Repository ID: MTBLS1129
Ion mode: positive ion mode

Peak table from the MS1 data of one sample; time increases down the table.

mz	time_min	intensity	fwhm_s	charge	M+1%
818.440	3.08	5.6e3	2	-	-
492.266	3.08	5.3e3	2	-	-
491.256	3.09	2.8e4	3	3	81
736.877	3.09	1.3e4	2	-	-
627.652	3.09	1.1e4	2	3	82
736.387	3.09	9.4e3	3	-	-
792.436	3.09	9.1e3	2	2	84
503.907	3.09	7.6e3	2	3	90
628.327	3.09	5.6e3	3	-	-
536.919	3.09	5.3e3	2	-	-
491.262	3.09	2.2e4	3	3	103
792.429	3.09	1.0e4	2	2	75
556.989	3.09	9.3e3	3	-	-
736.377	3.09	9.0e3	3	-	-
557.331	3.09	7.5e3	3	3	57
486.287	3.09	6.2e3	3	-	-
236.999	3.09	5.8e3	20	-	-
466.764	3.09	5.5e3	2	-	-
541.290	3.10	1.7e4	2	2	84
652.412	3.10	8.1e3	2	-	-
657.362	3.10	5.3e3	2	-	-
634.854	3.10	2.2e4	2	2	65
443.011	3.10	9.9e3	3	2	29
610.303	3.10	9.7e3	2	-	-
530.220	3.10	9.2e3	2	2	54
436.221	3.10	8.0e3	2	3	62
539.959	3.10	5.8e3	1	-	-
406.865	3.11	2.5e4	2	3	71
609.794	3.11	1.6e4	2	-	-
442.758	3.11	1.4e4	2	2	48
353.816	3.11	8.1e3	2	3	62
729.368	3.11	6.3e3	2	-	-
528.312	3.11	5.5e3	3	-	-
459.747	3.11	5.4e3	3	-	-
511.243	3.11	5.4e3	2	2	73
726.338	3.11	2.5e4	2	2	80
651.324	3.11	1.9e4	2	3	98
486.586	3.11	1.8e4	2	3	69
243.206	3.11	1.6e4	2	-	-
601.806	3.11	1.1e4	2	-	-
